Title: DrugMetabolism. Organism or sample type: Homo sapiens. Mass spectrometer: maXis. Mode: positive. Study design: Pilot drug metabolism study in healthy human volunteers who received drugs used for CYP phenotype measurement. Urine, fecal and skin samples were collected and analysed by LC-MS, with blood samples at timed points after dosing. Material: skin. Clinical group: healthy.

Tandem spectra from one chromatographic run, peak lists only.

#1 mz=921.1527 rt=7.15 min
737.504	999
186.126	977
244.165	971
273.186	868
331.231	801
679.457	781
917.686	733
175.131	715
389.251	658
215.143	652
795.541	638
563.378	636
447.298	628
302.208	575
505.340	575
233.176	567
360.253	555
99.076	486
117.088	466
101.091	454
917.117	440
853.590	434
621.422	400
476.338	383
622.424	335
796.549	321
157.119	311
680.466	309

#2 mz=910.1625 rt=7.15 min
233.175	999
175.130	829
117.087	439
291.218	403
137.106	246
99.076	245
262.198	243
204.152	231
115.072	228
166.126	212
101.092	194
157.120	193
159.135	184
108.083	180
195.144	155
320.238	152
87.039	137
425.311	128
320.742	121
251.185	116
215.166	106
349.761	106
541.399	106
407.301	105
231.166	102
378.282	100
291.721	99
309.228	95

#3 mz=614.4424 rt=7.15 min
117.088	999
108.083	817
611.525	648
175.133	627
137.105	469
233.174	465
215.148	434
195.804	431
99.078	369
389.247	317
447.294	269
87.039	265
224.168	241
505.326	231
264.183	220
176.893	214
81.026	203
283.263	183
349.255	183
302.207	172
157.120	165
159.144	162
387.239	158
612.530	152
412.368	145
611.422	138
167.113	121
506.335	121

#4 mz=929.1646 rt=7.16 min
929.164	999
175.130	248
621.416	238
505.333	221
795.553	187
186.123	173
737.504	158
389.254	154
679.449	142
927.189	142
302.211	140
853.600	129
622.416	127
157.100	123
911.644	110
796.538	108
738.502	103
117.088	101
854.584	98
912.630	98
506.342	91
603.388	91
235.157	89
159.136	86
137.102	84
920.643	84
273.180	82
564.398	82

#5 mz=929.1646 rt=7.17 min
929.165	999
795.542	339
563.374	323
175.129	283
737.499	271
505.342	236
99.076	221
621.409	209
447.303	182
911.633	178
117.088	161
853.583	161
927.178	145
215.144	143
679.455	135
302.207	126
926.686	120
564.385	110
115.069	108
233.180	108
302.715	101
444.834	99
273.212	95
294.177	93
186.125	89
187.128	89
622.421	87
546.372	85

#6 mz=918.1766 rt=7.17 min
186.124	999
175.132	987
273.188	956
244.166	949
302.208	887
447.297	871
215.146	815
737.503	800
563.382	660
621.418	649
117.087	631
679.462	592
99.076	540
505.338	536
331.228	532
157.118	500
389.258	482
795.547	447
911.631	424
853.585	401
206.140	397
115.074	383
360.249	368
680.464	358
101.092	335
233.173	298
796.539	288
159.137	281

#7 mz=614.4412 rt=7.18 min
166.125	999
108.082	827
233.172	679
117.088	612
175.132	612
215.151	524
137.106	365
195.803	365
447.292	350
505.338	345
611.518	342
115.072	302
244.166	290
234.825	260
227.201	250
81.025	237
186.122	235
273.185	215
506.330	212
224.170	207
255.242	205
291.213	187
99.076	185
204.151	177
389.266	177
611.464	165
196.133	162
193.150	155

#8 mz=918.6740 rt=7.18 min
175.131	999
273.187	920
215.143	902
621.420	877
563.376	820
795.538	754
505.338	739
447.293	645
117.088	643
331.228	632
679.462	592
302.207	577
101.094	572
389.253	540
737.502	522
244.167	515
235.162	486
233.175	471
186.122	446
302.710	404
157.119	394
99.075	338
911.624	336
157.102	327
206.137	320
853.594	320
81.025	312
796.548	300

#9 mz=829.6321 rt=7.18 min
829.640	999
117.090	82
256.234	55
827.644	50
559.369	48
827.612	45
826.701	39
291.220	38
825.662	36
826.636	34
244.170	33
253.190	33
447.297	33
825.553	33
359.264	30
395.352	30
483.149	30
529.293	30
828.032	30
166.135	29
390.262	28
515.322	27
751.637	27
810.574	27
561.362	26
409.772	25
827.795	25
156.988	23

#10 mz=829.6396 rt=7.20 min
829.639	999
826.700	61
827.593	59
825.642	40
466.811	36
827.666	34
255.237	33
175.132	30
323.727	30
350.261	28
827.534	25
161.096	23
574.841	23
770.538	23
826.635	22
137.103	21
224.173	21
99.078	20
117.086	20
155.103	20
176.134	20
115.074	19
455.319	19
276.195	18
337.243	18
429.107	18
439.234	18
634.060	18

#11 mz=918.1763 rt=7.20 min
175.132	999
101.091	719
244.165	709
302.208	592
233.174	582
273.185	582
215.144	579
117.087	570
737.497	570
389.259	561
186.123	543
621.416	527
447.293	496
157.120	491
679.466	464
157.102	456
563.375	446
795.537	403
99.076	387
331.226	349
505.339	326
235.159	311
115.072	293
331.729	289
853.580	278
418.294	276
680.468	256
302.711	239

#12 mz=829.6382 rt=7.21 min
829.635	999
825.700	54
81.067	38
826.714	36
377.222	35
195.147	33
255.230	33
640.076	33
827.665	33
117.090	32
825.661	32
825.553	30
244.168	29
737.494	29
641.453	28
267.174	27
302.206	27
346.115	26
525.355	26
195.804	25
826.666	24
89.057	23
142.091	23
195.048	23
164.093	22
330.725	22
557.903	22
121.101	22

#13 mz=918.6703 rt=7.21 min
117.089	999
302.206	914
215.145	864
233.176	738
621.419	716
175.132	690
273.189	614
737.505	598
389.253	578
186.122	538
99.077	535
505.338	515
244.164	509
795.542	503
157.121	462
302.713	456
679.466	448
360.250	441
447.292	434
331.225	416
115.070	411
853.583	367
418.293	362
235.160	329
563.379	318
331.732	257
157.101	245
911.642	237

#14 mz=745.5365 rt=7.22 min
117.089	999
175.133	858
233.172	512
108.084	498
214.154	427
243.175	397
185.136	368
173.152	340
157.123	327
87.038	316
743.568	313
741.577	294
137.107	275
272.197	275
115.071	259
81.025	240
99.076	231
166.126	231
743.446	231
118.092	215
115.109	207
742.568	201
195.141	188
186.121	155
231.191	136
330.739	133
291.219	125
322.167	120

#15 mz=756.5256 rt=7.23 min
756.526	999
753.585	261
99.078	140
247.833	122
754.599	92
389.256	86
166.127	84
670.449	82
214.152	79
754.058	75
273.187	67
243.165	66
306.208	66
115.069	64
413.372	64
467.312	60
583.425	58
147.104	55
157.126	55
308.260	55
206.139	53
233.173	53
447.306	53
727.503	53
582.377	52
271.836	50
467.799	50
505.336	50

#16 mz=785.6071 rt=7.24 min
785.607	999
783.532	82
783.570	53
255.232	48
783.629	47
781.638	44
256.233	39
782.644	35
137.102	31
782.967	26
781.683	25
783.195	25
308.208	25
123.091	24
175.073	22
325.272	21
496.251	21
203.084	21
510.321	21
259.173	20
407.293	19
115.070	19
446.292	19
588.539	19
282.262	18
591.366	18
445.239	18
471.341	17

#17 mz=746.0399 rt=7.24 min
117.088	999
175.135	771
214.156	588
742.591	568
243.176	516
115.111	431
108.082	304
233.174	300
291.219	287
99.079	281
195.147	268
101.094	255
116.075	255
272.199	242
386.321	242
137.106	238
743.523	238
186.123	229
206.137	225
157.119	199
235.159	199
621.420	199
332.730	196
367.274	196
173.119	193
88.043	173
429.276	170
541.399	166

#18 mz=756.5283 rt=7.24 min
756.526	999
753.587	180
496.328	133
754.560	127
117.088	111
737.500	105
175.130	81
409.771	74
754.628	70
331.723	68
583.890	68
186.125	66
267.171	66
525.348	64
389.292	54
234.173	51
447.293	50
753.469	48
266.196	47
553.390	47
754.044	47
248.163	46
273.188	46
381.242	43
467.318	43
108.081	42
137.103	40
698.966	40

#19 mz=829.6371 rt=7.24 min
829.633	999
827.646	58
290.211	56
599.483	44
826.703	44
270.734	41
642.434	39
295.048	37
825.674	37
389.268	35
215.141	34
371.248	34
827.497	34
189.110	33
256.241	33
312.228	32
790.040	32
376.282	31
445.218	31
722.608	31
735.423	31
770.034	31
256.219	30
283.265	30
337.107	30
549.313	30
561.455	30
825.581	30

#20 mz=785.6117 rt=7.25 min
785.612	999
255.231	57
782.650	51
783.527	36
781.661	36
256.235	35
783.631	34
783.871	26
782.851	25
781.881	24
117.085	24
273.185	17
783.920	14
285.172	13
668.964	13
137.109	12
583.013	12
398.698	12
409.284	12
455.672	12
782.546	12
255.153	11
317.952	11
409.253	11
507.218	11
191.176	11
289.848	11
411.377	11

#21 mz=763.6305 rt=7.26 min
255.231	999
117.087	211
256.240	169
233.176	167
761.570	165
175.132	153
99.074	141
291.221	124
325.222	117
283.260	115
763.623	89
309.271	84
281.246	79
395.371	77
137.104	76
349.266	76
115.074	70
305.884	70
387.311	70
761.635	69
157.120	67
224.173	64
479.511	64
281.226	62
231.115	60
100.083	58
407.352	58
563.381	57

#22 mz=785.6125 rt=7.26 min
785.611	999
783.535	87
783.867	62
781.669	56
783.641	52
782.672	48
255.237	41
445.237	28
783.021	23
115.077	21
273.188	20
233.172	20
194.995	19
256.224	19
783.588	18
349.241	16
781.580	16
146.108	15
490.361	15
117.082	15
200.016	15
244.162	15
331.258	14
467.376	14
361.031	13
665.480	13
313.199	13
411.383	13

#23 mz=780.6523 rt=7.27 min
255.233	999
780.662	825
256.237	204
581.430	104
423.250	99
778.548	96
115.071	94
208.153	88
555.870	88
777.545	86
157.096	83
453.346	83
176.831	80
361.176	80
367.206	80
401.342	80
468.369	80
163.073	78
214.159	78
269.238	78
711.664	78
328.676	75
351.238	75
695.084	75
755.655	75
224.175	72
280.132	72
713.407	72

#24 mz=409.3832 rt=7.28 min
409.387	999
231.210	550
177.163	329
191.176	329
407.364	293
271.237	282
133.097	170
327.316	154
149.125	151
259.248	151
313.289	142
273.261	131
137.129	126
217.195	120
269.232	117
161.130	114
395.369	114
203.177	112
219.207	112
125.131	100
257.220	98
111.108	92
262.068	87
297.193	87
135.118	78
176.117	78
213.177	78
283.102	78

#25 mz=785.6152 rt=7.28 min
785.611	999
783.877	111
255.230	56
783.637	51
781.657	46
783.533	42
782.648	30
225.113	27
325.163	27
782.523	24
735.490	23
782.844	23
113.091	22
118.090	22
144.095	22
305.875	22
81.027	21
113.060	21
137.103	21
215.147	21
166.128	20
354.184	20
546.396	20
783.327	20
158.129	20
195.135	20
336.221	20
159.135	19

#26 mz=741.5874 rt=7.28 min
741.585	999
175.130	225
233.177	201
117.087	189
349.258	74
166.126	66
291.219	62
255.229	59
137.105	57
738.646	54
82.032	52
87.041	51
108.083	48
412.373	48
737.507	40
256.245	38
195.143	37
173.150	36
425.299	36
434.305	35
101.094	33
193.768	33
157.116	30
167.130	30
178.999	30
195.120	30
201.135	30
659.914	30

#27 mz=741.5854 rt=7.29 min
741.583	999
175.134	98
117.087	61
233.175	55
115.073	53
87.040	51
291.221	49
255.229	46
157.118	45
739.560	41
738.634	40
101.093	38
739.612	38
243.175	38
411.360	33
433.295	33
195.138	31
137.107	30
427.361	30
214.155	27
248.175	24
309.276	19
115.107	19
173.146	19
174.119	19
286.855	19
445.294	19
306.178	18

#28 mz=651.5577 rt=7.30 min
651.555	999
337.106	918
338.107	191
649.540	108
648.105	106
648.450	92
648.793	69
649.467	64
649.145	44
335.915	36
407.381	35
173.008	34
371.168	34
649.095	33
385.193	32
81.028	31
219.869	31
337.035	31
265.061	28
149.139	27
187.949	27
333.175	27
261.134	26
606.471	26
633.140	26
215.111	25
277.221	25
284.270	25

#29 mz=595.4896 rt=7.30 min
595.492	999
593.512	129
592.515	47
263.092	44
170.128	38
310.311	36
337.100	36
592.449	36
99.111	34
131.081	34
130.994	33
137.098	33
335.183	32
433.293	31
294.246	29
411.361	29
413.366	29
449.098	29
541.123	29
566.442	29
339.172	28
311.158	27
327.343	27
395.353	27
495.434	27
168.077	26
312.276	26
365.277	26

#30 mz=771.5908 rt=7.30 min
771.592	999
769.674	646
769.626	360
233.175	189
769.169	181
175.130	166
769.556	160
157.103	149
117.087	139
195.803	139
157.121	126
213.006	111
235.163	109
291.221	109
224.171	107
389.248	107
737.506	103
87.041	97
387.246	97
186.128	86
447.293	82
195.147	80
108.083	78
756.647	78
115.070	76
413.417	76
505.344	76
341.306	74

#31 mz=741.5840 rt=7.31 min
741.586	999
175.131	110
117.087	108
115.074	88
233.176	80
739.588	56
101.093	51
291.219	41
195.145	36
465.342	31
349.259	29
173.155	27
737.570	27
108.078	26
99.077	25
87.039	24
166.126	23
737.623	22
214.152	21
309.695	21
433.312	20
738.609	20
159.139	20
541.388	19
243.180	17
255.233	17
483.370	17
238.161	17

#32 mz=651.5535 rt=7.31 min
651.553	999
337.107	984
648.109	305
338.110	250
648.445	156
649.108	112
647.768	106
649.484	102
108.083	81
649.546	65
648.769	62
337.183	56
505.319	50
648.185	48
235.794	47
291.234	46
175.123	42
296.002	42
337.274	42
233.173	40
385.179	40
421.247	40
145.100	39
291.211	39
178.997	36
648.590	36
309.204	34
649.756	34

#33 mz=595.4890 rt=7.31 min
595.489	999
593.509	105
593.600	50
411.357	46
592.425	41
130.047	39
140.083	39
310.312	36
417.714	36
164.083	35
531.961	34
338.344	33
123.088	32
282.275	30
311.320	30
593.377	30
433.301	29
137.059	28
217.090	28
299.134	28
593.295	28
248.093	27
80.943	26
97.042	26
99.078	26
249.075	26
295.035	26
550.291	26

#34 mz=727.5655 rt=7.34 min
727.568	999
725.834	359
725.501	327
725.545	250
725.585	195
397.378	143
724.576	85
175.135	81
725.913	73
682.132	68
226.131	66
509.661	66
557.556	66
679.478	62
496.301	60
383.174	58
363.920	56
549.278	56
724.623	56
198.048	54
327.242	54
247.829	53
399.381	51
485.299	51
505.322	51
554.887	51
256.233	49
413.377	49

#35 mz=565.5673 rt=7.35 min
565.569	999
282.281	578
310.311	502
281.297	180
311.312	144
283.283	142
327.339	130
309.325	117
299.306	95
264.265	84
547.522	67
546.520	62
328.330	55
337.117	42
548.556	42
563.447	35
117.089	28
300.309	28
330.743	23
563.370	23
225.119	22
529.513	22
541.022	21
562.463	20
97.064	19
154.054	19
505.357	19
547.374	19

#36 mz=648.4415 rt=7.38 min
648.441	999
337.104	956
338.112	110
108.081	96
224.172	79
505.325	75
186.123	72
233.175	62
389.255	61
505.379	56
117.089	55
165.086	50
137.109	46
406.350	45
645.462	44
305.874	42
99.079	41
213.101	41
244.162	41
409.265	41
592.351	41
195.148	40
642.129	38
157.127	37
467.307	37
514.364	37
161.075	36
206.142	35

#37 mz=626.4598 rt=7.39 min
623.032	999
624.034	261
117.088	216
137.106	79
541.009	66
233.174	53
622.019	49
195.150	42
243.936	38
287.948	37
175.133	35
108.082	34
289.940	33
99.078	32
115.074	31
483.353	31
87.040	28
425.312	27
559.027	27
166.126	26
204.157	25
331.952	25
125.990	24
212.915	24
245.940	24
478.994	24
394.973	22
81.065	22

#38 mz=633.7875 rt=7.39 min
175.133	999
117.088	643
233.173	624
108.082	609
99.075	522
166.127	519
186.122	450
563.372	408
195.148	383
215.149	383
137.105	378
157.121	368
115.074	355
505.332	343
291.220	313
195.804	308
273.190	288
206.142	263
244.169	261
447.294	256
292.878	226
224.167	216
621.418	201
448.293	199
293.203	191
234.834	186
255.235	186
253.847	184

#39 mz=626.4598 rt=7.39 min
623.032	999
624.033	307
175.131	230
117.087	177
108.083	118
233.174	118
541.001	106
622.030	74
137.103	66
290.931	66
349.255	49
393.968	48
262.195	47
166.125	42
289.943	41
477.992	40
115.072	38
291.941	37
291.220	37
394.978	35
87.038	32
212.914	32
243.940	31
283.258	31
246.918	30
176.134	29
540.004	28
247.934	27

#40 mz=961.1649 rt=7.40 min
961.167	999
959.662	79
959.186	52
958.190	38
958.678	35
958.732	22
137.106	18
679.439	18
117.087	16
621.450	16
737.513	15
196.972	13
957.676	13
315.173	13
217.121	12
854.608	11
213.159	11
798.997	11
959.300	11
815.201	10
480.075	10
589.314	10
75.038	10
273.182	10
291.728	10
329.255	10
447.298	10
611.064	10

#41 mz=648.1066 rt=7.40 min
648.104	999
337.104	359
338.107	67
117.086	61
247.828	39
344.903	39
467.317	36
636.823	36
311.301	35
598.267	33
371.229	32
505.333	32
175.129	30
248.824	29
533.325	29
215.148	27
416.246	27
447.284	27
231.066	27
248.169	27
267.178	26
325.886	26
629.586	26
108.080	25
367.272	25
175.082	24
185.115	24
193.770	24

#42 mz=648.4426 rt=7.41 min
648.441	999
337.105	682
338.111	86
117.089	67
247.831	53
267.176	50
99.077	45
233.175	41
108.082	40
193.775	39
438.276	31
325.226	23
645.275	22
157.116	22
305.874	21
447.293	21
175.082	20
227.201	20
357.193	20
371.246	19
645.424	18
251.190	18
635.378	16
262.227	16
311.291	16
563.375	16

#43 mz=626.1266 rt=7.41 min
623.033	999
624.034	189
622.027	135
175.131	118
117.086	95
108.082	93
87.040	75
137.106	58
541.007	57
476.994	47
331.953	44
233.174	41
287.946	41
540.006	36
245.938	35
243.944	33
477.989	33
115.072	31
265.941	31
247.931	30
101.096	28
311.945	28
204.971	26
414.978	26
393.970	26
413.978	25
254.925	25
475.996	25

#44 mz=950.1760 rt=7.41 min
186.123	999
505.337	969
244.167	861
621.427	687
737.499	678
215.143	612
563.377	603
117.088	585
273.186	534
795.546	486
447.288	483
679.461	432
99.077	417
853.596	417
389.258	399
911.620	399
331.228	381
175.131	375
302.207	348
854.586	336
738.505	321
912.626	318
233.181	279
331.726	273
796.562	252
235.160	237
360.244	234
622.436	231

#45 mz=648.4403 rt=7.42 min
648.442	999
337.105	410
338.107	88
175.133	33
646.458	31
117.089	27
389.245	26
262.195	22
487.322	22
273.182	20
506.338	20
233.173	19
563.366	18
116.077	18
409.263	18
604.879	18
244.161	17
186.121	16
228.817	16
248.168	16
342.220	15
343.905	15
166.129	14
306.206	14
480.659	14
445.276	14
362.310	13
366.157	13

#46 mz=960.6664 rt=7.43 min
960.664	999
958.184	26
958.689	23
957.719	19
958.733	18
737.492	13
679.458	13
680.460	13
157.100	13
117.083	12
955.923	12
476.333	11
563.365	11
957.454	11
739.393	10
954.969	10
958.326	10
445.299	10
822.153	10
909.657	10
794.523	9
941.324	9
953.943	9
389.276	9
621.422	9
390.272	9
729.478	9
365.128	8

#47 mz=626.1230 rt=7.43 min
623.032	999
117.087	186
624.029	162
622.028	135
175.132	110
137.104	87
233.175	77
108.083	69
245.937	67
367.271	43
540.998	42
287.946	41
540.004	40
456.986	37
559.018	37
115.072	37
195.148	36
246.927	36
394.970	35
247.933	33
269.935	32
291.214	32
87.038	31
476.992	31
248.914	30
289.940	29
99.077	28
478.992	28

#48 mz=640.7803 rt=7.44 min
247.831	999
117.087	488
186.125	488
467.814	464
505.332	464
99.076	430
389.247	426
409.270	426
380.246	392
273.188	379
305.872	375
81.026	365
496.827	358
496.328	338
267.175	327
351.729	300
637.537	297
438.284	293
447.294	280
101.091	269
342.730	269
351.228	266
438.795	266
313.207	262
524.332	259
175.129	256
380.750	256
337.109	252

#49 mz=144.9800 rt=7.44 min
121.963	999
144.978	186
131.960	157
123.962	81
103.953	35
122.965	23

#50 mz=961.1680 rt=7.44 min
961.165	999
959.659	29
958.670	29
957.724	25
958.181	24
959.187	20
959.598	12
504.296	11
621.426	11
678.442	10
737.518	10
956.768	10
831.673	9
429.288	9
777.174	9
186.127	8
564.379	8
777.663	8
879.363	8
679.458	8
925.290	8
956.323	8
123.038	8
174.069	8
400.765	8
817.077	8
911.622	8
951.711	8

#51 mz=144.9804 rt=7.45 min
121.963	999
144.980	366
131.960	115
123.961	25
